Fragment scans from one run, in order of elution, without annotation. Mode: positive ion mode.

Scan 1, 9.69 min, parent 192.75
189.9816; 128
176.0000; 52
175.0051; 48
174.0047; 52
152.0349; 116
143.1150; 45
132.1001; 178
114.0903; 234
108.0106; 54
100.0747; 877
87.0671; 58
86.0958; 1000
70.0647; 200
56.0496; 104

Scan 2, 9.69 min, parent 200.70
198.0575; 968
197.0619; 1000
163.9521; 139
135.9471; 368
120.9230; 215
119.9157; 167
115.0923; 164
114.0900; 148
101.0782; 497
100.0746; 667
79.0202; 145
70.0646; 265
57.9341; 225
56.0490; 139

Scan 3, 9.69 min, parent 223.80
178.0706; 148
175.0845; 336
159.0600; 69
158.0577; 784
157.0733; 230
146.9937; 210
142.9888; 117
135.0284; 84
132.0416; 591
131.0665; 84
130.0640; 1000
120.0779; 296
103.0521; 72
103.0047; 325

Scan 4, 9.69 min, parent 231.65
218.0285; 33
152.9414; 90
132.0993; 65
87.0982; 48
86.0962; 1000
74.9308; 66
74.0594; 274
72.0799; 41
69.0692; 196
56.0492; 114

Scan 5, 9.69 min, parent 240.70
218.0306; 245
196.0616; 305
168.9153; 62
165.9812; 172
164.9856; 183
163.9842; 1000
150.9577; 146
149.9615; 111
148.9609; 765
146.0570; 59
121.0823; 70
120.0798; 821
103.0534; 153
85.9715; 97

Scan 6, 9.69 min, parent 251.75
234.0070; 336
218.0304; 609
196.0620; 804
174.0037; 233
172.9115; 565
170.9142; 1000
168.9161; 771
155.8891; 393
153.8913; 556
140.9403; 188
134.9531; 180
134.9394; 266
119.9156; 369
100.0744; 174

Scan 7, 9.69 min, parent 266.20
196.9745; 274
196.0621; 988
180.9812; 729
179.9609; 286
152.0547; 302
150.0749; 476
143.1161; 711
134.9436; 280
133.9467; 375
132.1000; 870
118.9227; 316
117.0200; 753
101.9485; 494
86.0955; 1000

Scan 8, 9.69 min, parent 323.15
251.9802; 312
249.9802; 211
241.9954; 184
234.0078; 510
218.0300; 658
196.0611; 1000
192.0744; 249
179.9610; 513
170.9136; 285
163.9837; 645
152.9427; 464
143.1161; 242
136.0726; 411
86.0955; 372

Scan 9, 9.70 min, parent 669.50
624.1169; 56
608.1392; 61
447.0333; 74
445.0317; 82
429.0628; 175
415.0821; 76
414.0860; 77
413.0853; 290
391.1142; 129
234.0156; 426
218.0394; 218
198.0655; 68
197.0648; 67
196.0617; 1000

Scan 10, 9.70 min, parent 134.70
101.9940; 117
86.9552; 129
85.9606; 115
84.9583; 127
82.9913; 510
81.9892; 241
75.9801; 183
74.9787; 416
73.9736; 137
72.9369; 229
62.9891; 995
61.0103; 115
58.9875; 1000
50.9721; 337

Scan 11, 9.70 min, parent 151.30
135.0267; 263
132.9414; 83
117.9166; 93
116.9066; 102
110.0329; 70
102.9273; 356
87.9053; 208
74.9350; 120
72.9361; 1000
62.9883; 122
61.0095; 91
59.9301; 239
57.9337; 283
55.9332; 172

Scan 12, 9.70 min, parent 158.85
119.9174; 62
100.0731; 34
81.0164; 31
79.0204; 1000
63.9970; 506
62.9903; 41
62.0176; 53
61.0106; 153
58.0645; 48
57.9344; 41
56.9635; 31

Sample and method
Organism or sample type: Brachypodium distachyon
Acquired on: TripleTOF 6600
Preparation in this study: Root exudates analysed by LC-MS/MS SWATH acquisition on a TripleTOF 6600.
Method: LC-MS/MS SWATH, TripleTOF 6600
Material: root exudate
Study: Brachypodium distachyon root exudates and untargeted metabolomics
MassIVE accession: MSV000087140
